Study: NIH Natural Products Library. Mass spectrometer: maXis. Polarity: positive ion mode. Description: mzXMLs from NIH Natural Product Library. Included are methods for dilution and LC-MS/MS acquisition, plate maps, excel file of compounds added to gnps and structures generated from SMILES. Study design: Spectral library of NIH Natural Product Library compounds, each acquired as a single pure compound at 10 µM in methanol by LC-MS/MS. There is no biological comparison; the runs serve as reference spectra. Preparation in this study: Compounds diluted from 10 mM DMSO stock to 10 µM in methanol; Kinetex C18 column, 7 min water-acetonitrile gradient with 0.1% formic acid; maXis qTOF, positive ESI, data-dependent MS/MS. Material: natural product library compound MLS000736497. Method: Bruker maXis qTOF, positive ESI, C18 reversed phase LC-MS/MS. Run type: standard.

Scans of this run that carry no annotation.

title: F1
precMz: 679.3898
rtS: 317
MZ: [142.944,249.061,272.017,273.166,301.104,306.989,307.928,315.033,337.094,371.305,489.840,551.128,577.119,586.330,587.222,592.151,622.427,668.881]
h: [80,72,70,73,77,77,100,78,72,78,95,70,78,72,73,82,77,77]

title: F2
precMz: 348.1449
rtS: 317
MZ: [97.027,102.979,169.837,176.026,178.012,188.073,189.076,204.065,205.075,206.081,221.070,223.116,230.111,234.077,275.068,279.132,290.137,313.209]
h: [25,27,31,32,27,26,23,41,100,44,25,27,30,34,31,23,98,30]

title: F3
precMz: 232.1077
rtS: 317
MZ: [108.017,143.085,146.138,148.935,159.159,160.075,161.101,175.064,176.108,183.061,188.069,189.075,203.091,204.100,205.104,207.241]
h: [32,17,27,24,16,100,19,28,28,15,50,26,28,35,30,11]

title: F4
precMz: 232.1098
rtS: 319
MZ: [121.070,130.062,159.042,160.077,161.081,170.118,172.109,175.102,176.063,176.114,177.005,179.001,188.068,189.073,191.197,203.095,204.098,207.127]
h: [22,28,37,47,21,31,30,24,21,19,18,19,100,33,34,81,28,30]

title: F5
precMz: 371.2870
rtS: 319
MZ: [95.086,131.035,135.117,140.927,160.009,163.838,199.173,211.202,219.107,234.955,268.264,269.263,270.257,271.020,278.956,368.428]
h: [33,28,23,28,29,33,29,26,40,33,100,60,33,19,26,30]

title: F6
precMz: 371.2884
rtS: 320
MZ: [114.090,165.073,219.104,236.066,268.260,269.985,270.263,303.065,317.267,324.316,368.415]
h: [41,9,27,22,100,11,55,33,4,10,17]

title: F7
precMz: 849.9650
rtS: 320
MZ: [107.963,149.820,154.965,437.188,437.229,438.200,460.975,499.818,546.978,558.168,565.115,632.962,675.970,693.992,729.401,755.056,763.347,807.992]
h: [25,27,26,25,26,23,26,25,28,24,23,26,28,24,27,25,27,100]

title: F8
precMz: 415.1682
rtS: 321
MZ: [103.053,105.071,107.087,117.071,119.005,119.086,120.087,121.070,135.085,163.146,218.959,245.120,267.028,274.969,302.165,355.217,404.716,409.100]
h: [22,27,21,21,16,100,14,13,38,14,13,18,15,17,16,11,15,22]

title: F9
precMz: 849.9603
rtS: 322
MZ: [123.947,243.931,268.167,287.129,305.109,339.298,417.027,437.192,438.195,504.281,650.100,672.091,678.831,709.825,759.103,807.986,809.007,810.034]
h: [5,5,5,6,6,5,7,100,37,5,5,5,5,5,5,16,5,5]

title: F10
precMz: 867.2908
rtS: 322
MZ: [118.026,152.984,226.955,238.971,276.949,283.150,284.139,390.231,401.719,447.264,448.713,449.359,452.016,453.167,454.173,455.168,499.983,565.139]
h: [5,5,4,5,4,4,4,5,4,4,4,4,4,100,29,25,4,4]

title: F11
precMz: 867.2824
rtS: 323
MZ: [156.950,171.103,309.190,365.241,385.696,402.801,412.363,415.314,430.968,437.198,438.187,453.167,454.170,455.165,455.213,456.176,472.865,542.251]
h: [3,3,3,3,4,3,3,4,3,3,3,100,49,14,3,4,4,3]

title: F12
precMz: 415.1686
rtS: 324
MZ: [104.963,105.082,107.085,108.091,111.043,117.068,118.884,119.085,120.089,133.063,135.079,171.113,185.010,193.015,253.921,297.252,359.140,412.262]
h: [9,7,24,7,7,9,9,100,7,10,17,10,7,7,7,7,7,7]

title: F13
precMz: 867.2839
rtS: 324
MZ: [332.971,376.053,390.691,390.912,400.890,402.290,440.188,453.167,454.169,454.936,455.170,456.169,456.882,457.184,490.153,582.111,623.167,714.925]
h: [5,4,4,5,5,5,5,100,28,6,12,6,4,4,4,4,5,5]

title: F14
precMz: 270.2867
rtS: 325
MZ: [97.887,98.989,107.088,109.103,110.070,111.987,142.987,158.059,158.190,158.921,171.074,174.982,185.002,186.130,196.082,211.052,214.932,247.102]
h: [43,39,60,74,60,60,53,34,100,22,39,43,52,61,64,6,51,38]

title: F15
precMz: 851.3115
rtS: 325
MZ: [199.115,277.927,289.132,358.898,376.964,437.189,438.197,439.208,442.366,498.769,565.149,571.482,583.630,660.799,675.998,707.616,808.010,808.990]
h: [26,38,28,24,26,100,44,31,25,27,25,25,29,24,26,28,28,35]

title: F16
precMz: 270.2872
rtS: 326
MZ: [98.983,100.993,129.068,153.127,156.121,156.172,156.955,158.191,159.196,172.167,177.045,186.094,207.906,211.156,214.084,256.293,260.021,264.795]
h: [21,14,15,17,15,15,15,100,19,22,23,24,24,17,20,18,17,15]

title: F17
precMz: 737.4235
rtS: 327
MZ: [224.125,268.262,328.811,370.918,397.737,428.270,436.796,437.241,440.205,442.199,454.113,461.214,561.752,566.152,621.559,673.377,709.396,734.139]
h: [77,58,58,82,52,48,55,57,49,52,62,45,57,54,55,80,92,100]

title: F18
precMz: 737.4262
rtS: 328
MZ: [108.887,206.057,343.135,344.261,366.875,377.927,388.810,399.195,405.177,411.164,438.853,555.239,559.123,561.186,565.116,582.895,608.805,629.088]
h: [61,86,100,65,72,81,84,82,61,65,81,63,88,84,67,65,70,67]

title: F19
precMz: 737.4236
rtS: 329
MZ: [169.133,202.978,213.115,259.078,276.046,410.882,414.083,422.962,426.839,429.734,489.189,504.935,516.760,519.106,555.037,640.360,721.630,727.393]
h: [66,66,64,69,63,61,100,61,58,73,63,78,66,59,58,66,86,59]

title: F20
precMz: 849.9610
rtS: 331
MZ: [133.981,155.977,189.810,206.998,239.008,321.923,352.147,496.882,563.976,576.929,579.719,595.109,622.771,630.727,666.861,670.829,782.118,807.999]
h: [30,30,22,29,23,28,31,25,29,24,25,22,28,22,30,25,23,100]

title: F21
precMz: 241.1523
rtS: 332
MZ: [108.073,167.030,172.115,191.883,193.076,194.070,198.116,209.111,223.117]
h: [29,17,57,27,38,43,15,100,27]

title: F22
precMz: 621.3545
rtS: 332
MZ: [120.002,192.104,204.142,226.950,233.225,255.163,352.952,384.217,406.212,408.855,418.203,448.950,458.236,542.052,552.780,554.311,605.329,607.308]
h: [65,73,69,87,9,67,56,67,65,33,25,64,100,78,20,75,49,53]

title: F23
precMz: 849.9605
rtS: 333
MZ: [158.100,299.935,362.914,369.166,388.814,396.821,431.948,451.957,498.796,524.940,527.880,543.986,565.149,615.235,676.010,683.106,808.003,808.218]
h: [50,50,52,37,39,39,61,38,44,43,38,38,45,46,39,41,100,53]

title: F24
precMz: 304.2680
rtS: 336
MZ: [124.120,155.084,181.149,189.041,207.858,212.238,212.909,212.947,213.238,235.086,254.915,258.137,300.179]
h: [25,25,20,16,15,100,12,4,15,27,12,2,23]

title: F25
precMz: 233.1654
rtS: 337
MZ: [119.060,131.086,133.029,141.072,144.098,147.119,158.072,159.115,161.096,163.105,175.120,189.131,201.130,202.135,203.142,217.155,221.837]
h: [5,25,38,25,71,12,46,39,38,44,33,15,20,51,50,100,29]

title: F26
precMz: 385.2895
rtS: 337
MZ: [108.910,147.095,177.137,178.007,193.090,195.172,203.131,212.027,215.155,215.878,232.180,233.192,289.173,300.242,301.222,301.253,321.117,333.280]
h: [19,32,29,28,28,28,25,27,27,16,42,31,22,100,34,32,36,28]

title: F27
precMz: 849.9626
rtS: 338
MZ: [196.872,245.943,354.861,362.914,381.165,437.201,456.959,519.850,565.992,583.982,584.742,675.977,684.094,705.597,807.995,808.003,808.977,846.638]
h: [32,42,27,29,37,57,27,28,37,26,31,50,27,31,71,100,27,26]

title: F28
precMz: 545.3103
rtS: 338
MZ: [189.939,228.115,247.935,248.926,266.190,271.161,278.983,319.923,320.914,321.245,332.002,377.181,381.239,385.185,395.981,424.486,433.948,543.527]
h: [66,68,73,86,66,63,81,68,78,66,100,68,75,88,85,68,71,95]

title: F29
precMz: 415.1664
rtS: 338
MZ: [105.073,107.970,119.082,131.065,133.063,144.924,145.099,197.999,220.151,241.093,271.145,295.194,315.974,330.159,344.128,371.042,373.130,376.262]
h: [29,21,21,14,100,12,21,19,17,17,13,13,12,14,13,19,11,11]

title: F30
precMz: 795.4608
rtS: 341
MZ: [117.090,273.127,323.164,324.148,369.162,395.913,407.110,417.138,451.111,465.193,473.281,538.171,581.296,617.092,627.258,674.591,730.241,792.492]
h: [73,78,71,75,62,91,65,80,69,85,100,69,64,89,73,64,87,96]

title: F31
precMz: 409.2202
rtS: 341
MZ: [121.026,135.122,160.125,206.981,219.030,252.146,298.111,321.206,322.759,324.158,327.942,335.153,341.240,353.176,359.264,375.235,383.117,407.311]
h: [48,66,76,68,71,100,50,50,73,71,63,66,68,52,53,44,92,61]

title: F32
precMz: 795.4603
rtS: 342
MZ: [161.023,205.127,222.906,256.070,288.919,376.907,453.122,479.074,500.811,530.137,554.869,561.833,595.853,615.003,623.332,750.656,753.248,783.460]
h: [66,78,100,86,72,72,80,82,88,74,88,80,98,72,100,88,94,66]

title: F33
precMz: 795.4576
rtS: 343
MZ: [128.104,128.949,135.004,139.079,177.114,227.199,233.986,250.178,288.913,301.046,323.158,333.153,344.158,470.925,576.050,709.016,766.635,791.508]
h: [64,72,88,89,70,73,67,72,70,72,66,75,75,73,70,72,100,92]

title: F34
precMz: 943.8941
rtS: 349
MZ: [129.102,175.044,206.947,226.944,263.140,270.844,315.840,323.110,324.116,335.209,478.243,559.111,563.084,667.083,700.300,782.648,806.941,941.133]
h: [98,100,88,88,98,93,88,86,95,91,95,86,100,91,95,88,88,95]

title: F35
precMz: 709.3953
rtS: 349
MZ: [112.103,132.995,133.092,135.933,216.925,222.912,254.004,321.164,333.211,337.998,391.165,393.297,407.200,475.006,479.131,510.249,539.355,707.457]
h: [70,63,83,80,77,62,60,65,65,63,87,58,72,68,65,68,100,87]

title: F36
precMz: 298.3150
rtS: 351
MZ: [155.091,158.185,159.077,165.066,175.998,186.222,192.021,288.906]
h: [100,64,66,73,59,71,93,37]

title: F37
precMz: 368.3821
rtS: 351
MZ: [125.126,136.940,161.129,179.178,189.907,213.072,216.136,226.186,236.091,236.150,256.112,279.067,301.702,307.252,316.123,318.136,325.174,356.141]
h: [9,88,77,46,84,100,74,61,68,68,72,58,9,40,82,58,56,46]

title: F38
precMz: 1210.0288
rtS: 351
MZ: [135.002,161.021,177.024,193.921,233.099,289.152,290.162,307.163,308.157,442.204,569.103,745.785,811.946,835.587,864.398,873.962,906.787,941.969]
h: [25,32,36,29,29,100,36,27,31,27,26,25,27,25,27,25,27,30]

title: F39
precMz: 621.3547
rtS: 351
MZ: [122.095,170.077,178.130,198.086,210.986,221.965,226.971,265.892,290.154,291.123,321.217,344.963,352.011,361.157,370.950,434.106,471.962,510.136]
h: [68,54,100,57,68,84,60,54,59,56,71,65,59,90,74,56,54,57]

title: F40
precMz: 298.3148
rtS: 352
MZ: [131.002,140.142,158.190,159.193,167.916,183.032,186.226,186.937,187.231,209.077,214.927,219.004,219.930,233.068,275.135]
h: [100,77,79,52,48,54,44,16,16,57,56,61,16,54,62]

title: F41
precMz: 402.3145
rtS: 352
MZ: [97.082,103.088,105.068,109.098,115.079,205.119,209.048,209.987,256.121,259.044,283.204,283.264,284.259,285.266,297.291,337.205,353.117,399.311]
h: [17,18,18,21,27,29,30,26,18,18,22,100,58,26,22,21,25,34]

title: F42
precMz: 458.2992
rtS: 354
MZ: [102.061,106.063,129.908,163.073,172.135,174.075,205.218,230.138,231.146,232.148,286.195,287.205,288.213,290.101,342.264,344.276,405.226,456.129]
h: [26,25,26,28,24,48,27,72,28,21,100,35,24,26,52,26,22,24]

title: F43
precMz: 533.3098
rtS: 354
MZ: [110.043,149.137,202.089,227.196,254.757,268.302,297.119,304.148,353.962,355.034,355.980,420.760,433.945,453.949,488.323,509.162,515.332,531.348]
h: [91,76,100,76,89,76,69,65,93,65,70,65,98,89,78,69,80,70]

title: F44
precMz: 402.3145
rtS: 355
MZ: [95.083,135.000,137.170,166.003,173.145,174.975,188.940,191.140,206.120,215.940,240.105,270.196,283.201,283.260,284.272,285.271,331.202,354.828]
h: [36,26,15,33,25,26,21,25,26,24,18,18,20,100,24,22,16,22]

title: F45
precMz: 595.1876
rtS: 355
MZ: [116.024,155.101,177.109,179.061,214.149,217.091,294.187,321.174,326.140,327.183,331.121,371.173,431.990,459.316,489.507,509.175,516.073,592.402]
h: [100,78,89,81,81,80,72,76,78,81,93,78,74,69,89,69,67,78]

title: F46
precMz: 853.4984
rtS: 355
MZ: [204.879,226.959,232.919,297.981,308.201,313.284,329.235,357.096,372.159,385.827,437.293,623.960,708.932,780.962,807.614,808.004,821.518,850.042]
h: [88,86,82,76,88,84,90,84,76,76,73,76,100,76,78,92,92,80]

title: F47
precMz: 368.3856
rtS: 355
MZ: [98.988,111.062,136.933,164.160,181.042,207.116,221.186,223.067,257.094,310.301]
h: [60,94,90,86,86,60,86,56,100,54]

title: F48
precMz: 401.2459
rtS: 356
MZ: [119.086,135.120,136.958,193.118,214.939,227.031,243.146,249.191,264.029,266.070,283.263,284.278,291.697,302.159,315.967,356.171,364.216]
h: [53,41,48,41,48,44,43,42,27,32,100,47,24,20,12,34,49]

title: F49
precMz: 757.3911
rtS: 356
MZ: [219.078,229.066,269.183,341.965,342.790,357.143,358.146,373.150,383.146,406.297,422.071,423.156,435.206,444.023,475.063,536.134,638.067,698.432]
h: [69,100,56,98,58,61,60,68,66,61,68,58,60,79,63,61,58,60]

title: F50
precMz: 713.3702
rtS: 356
MZ: [142.056,158.964,248.861,271.145,281.850,287.143,301.205,302.211,311.189,313.239,331.162,371.157,393.882,419.210,443.310,535.130,540.118,667.875]
h: [60,72,100,61,65,58,71,50,51,68,56,64,72,65,50,64,61,51]

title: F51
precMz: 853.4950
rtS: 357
MZ: [107.966,158.020,175.948,340.396,371.173,391.945,462.897,495.700,509.077,583.964,600.044,675.969,680.000,693.979,753.053,808.006,808.979,850.046]
h: [64,92,66,76,74,88,68,70,66,74,78,74,66,76,68,100,78,70]

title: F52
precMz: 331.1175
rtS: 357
MZ: [107.045,135.076,137.023,147.071,148.053,149.067,161.085,172.084,175.044,187.079,188.074,199.200,202.211,216.069,217.087,218.091,289.104,290.108]
h: [11,10,10,12,13,10,12,11,12,13,14,11,11,10,100,33,50,22]

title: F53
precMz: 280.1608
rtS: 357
MZ: [95.052,107.051,108.080,109.064,120.083,122.027,150.091,152.108,160.048,179.823,182.133,194.081,195.088,196.087,203.960,224.126,225.133,251.153]
h: [23,24,45,43,23,33,100,56,24,24,25,65,71,47,23,74,65,22]

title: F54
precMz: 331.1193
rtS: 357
MZ: [107.056,122.879,146.823,149.023,161.094,170.048,177.862,188.082,217.041,217.087,219.090,220.899,231.146,236.826,242.916,289.109,290.104,313.140]
h: [12,9,11,13,8,9,8,12,9,100,8,8,10,9,10,22,9,10]

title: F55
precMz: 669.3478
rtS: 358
MZ: [127.037,163.002,186.087,199.098,221.023,223.061,232.079,238.938,261.143,282.903,283.256,340.282,355.139,357.163,408.180,579.179,637.303,654.555]
h: [67,100,51,65,70,67,56,57,71,52,51,52,63,60,56,52,54,90]

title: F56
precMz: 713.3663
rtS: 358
MZ: [127.046,128.953,155.077,156.953,185.051,199.093,218.163,243.124,246.900,257.141,276.162,327.172,378.927,397.250,454.755,473.676,528.320,555.109]
h: [92,78,83,68,97,72,82,73,73,72,68,78,88,68,73,100,78,72]

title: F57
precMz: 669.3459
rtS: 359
MZ: [111.037,133.064,139.074,199.093,330.239,331.227,334.182,343.125,349.175,358.142,405.130,407.167,419.222,423.331,447.177,461.228,518.372,667.401]
h: [60,60,72,100,78,62,71,71,69,67,86,72,60,64,62,65,76,62]

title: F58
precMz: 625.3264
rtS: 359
MZ: [185.119,204.962,229.108,243.121,310.048,357.137,371.161,373.169,391.180,435.235,453.279,502.661,553.300,555.456,585.999,591.383,613.334,622.334]
h: [49,53,57,68,61,58,100,50,93,55,53,55,69,69,59,57,61,54]

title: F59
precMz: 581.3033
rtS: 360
MZ: [120.985,158.067,171.059,243.112,328.188,336.241,345.218,357.152,359.216,373.884,382.164,429.128,450.892,492.920,529.111,554.583,578.407,579.360]
h: [98,78,100,75,94,73,75,88,92,84,86,98,94,88,90,88,84,86]

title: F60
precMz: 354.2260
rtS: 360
MZ: [107.095,121.099,136.108,139.109,153.078,154.121,164.112,182.117,190.945,200.128,257.144,260.031,294.227,296.279,305.993,311.315,331.184,354.224]
h: [49,45,49,44,50,31,43,100,47,63,26,30,41,32,40,27,38,37]

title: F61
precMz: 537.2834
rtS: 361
MZ: [111.041,114.950,127.037,173.937,199.098,209.022,215.085,217.088,276.036,287.141,288.159,308.019,317.213,357.163,372.169,393.182,425.208,426.206]
h: [79,79,61,66,70,69,61,79,59,69,100,84,66,61,72,62,64,62]

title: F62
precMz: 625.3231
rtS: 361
MZ: [130.115,155.067,273.882,289.952,296.348,320.048,327.172,329.202,357.148,371.161,374.381,437.199,450.246,510.154,600.736,622.344,622.392,623.477]
h: [79,59,74,74,56,48,79,50,56,80,51,74,100,64,67,56,97,62]

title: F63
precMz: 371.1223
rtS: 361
MZ: [113.912,119.081,120.061,149.135,161.127,165.107,175.015,244.015,255.151,255.233,280.072,283.264,296.081,310.311,346.232,368.423,369.315,369.423]
h: [12,43,31,32,24,33,24,11,20,26,35,26,38,27,26,100,32,54]

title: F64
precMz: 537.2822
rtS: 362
MZ: [102.066,123.042,143.064,156.072,188.063,218.080,226.953,289.126,303.232,316.151,331.176,365.135,369.132,371.169,395.977,449.343,490.348,534.761]
h: [93,72,75,72,77,100,75,70,82,98,72,77,84,81,86,88,84,74]

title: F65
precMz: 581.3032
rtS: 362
MZ: [128.001,155.069,158.964,170.007,244.893,272.957,355.266,367.135,371.165,386.988,389.163,413.237,483.165,488.033,511.288,544.172,551.125,581.302]
h: [75,77,63,77,85,54,88,75,90,83,83,67,42,58,100,44,81,46]

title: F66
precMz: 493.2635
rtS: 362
MZ: [112.985,128.946,187.032,192.082,200.099,205.047,207.030,217.111,258.154,259.164,357.152,381.182,405.194,415.311,419.175,435.343,437.176,461.788]
h: [55,44,71,67,64,57,47,44,60,76,49,52,47,51,100,72,71,63]

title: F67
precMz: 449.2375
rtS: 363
MZ: [107.088,172.097,204.990,228.154,259.117,272.014,277.011,313.277,314.211,336.131,353.221,369.128,370.138,401.165,405.157,406.160,419.174,423.114]
h: [54,49,43,41,45,70,96,47,53,49,62,74,58,100,42,45,43,41]

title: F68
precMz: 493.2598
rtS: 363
MZ: [112.988,125.057,155.089,200.105,202.075,221.995,243.118,259.159,303.187,322.174,357.144,365.141,385.127,392.394,401.165,419.168,423.217,433.319]
h: [49,54,49,47,40,39,44,41,48,48,54,100,47,41,39,64,47,51]

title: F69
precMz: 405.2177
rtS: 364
MZ: [133.064,149.018,191.162,283.262,284.267,289.715,293.136,299.184,300.163,302.027,315.080,321.206,345.192,401.174]
h: [91,58,100,73,51,9,67,25,80,69,87,47,62,53]

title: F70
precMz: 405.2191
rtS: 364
MZ: [105.068,121.066,133.069,145.099,163.146,164.104,169.079,236.039,242.076,275.121,283.265,314.162,339.221,387.928,388.273,389.254,391.909]
h: [78,73,89,100,98,95,84,78,51,62,89,78,67,98,78,29,27]

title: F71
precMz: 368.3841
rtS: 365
MZ: [121.062,172.120,182.037,199.043,233.226,239.101,261.133,288.186,304.127,324.324,327.197,339.163,341.259,366.243,366.738]
h: [72,62,83,81,83,60,96,74,92,58,62,34,77,100,28]

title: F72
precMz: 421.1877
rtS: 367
MZ: [112.954,115.019,141.083,146.980,149.093,151.014,185.013,203.040,221.052,222.063,223.058,247.072,273.098,295.191,313.189,321.143,322.156,401.172]
h: [17,18,25,90,22,22,16,17,100,25,19,40,27,17,19,53,21,25]

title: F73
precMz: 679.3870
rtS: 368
MZ: [151.002,159.115,191.005,239.236,337.706,342.234,356.321,357.036,371.166,421.225,425.726,431.130,438.138,479.149,506.318,607.815,660.050,677.447]
h: [75,80,65,98,80,71,100,71,96,96,67,73,85,73,95,75,84,80]

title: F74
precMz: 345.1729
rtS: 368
MZ: [104.923,105.034,106.039,109.081,120.076,135.071,140.052,163.078,167.018,177.867,179.111,208.108,213.055,219.031,240.231,248.177,276.175,343.214]
h: [34,100,51,39,35,21,45,40,29,26,41,36,31,53,42,35,37,43]
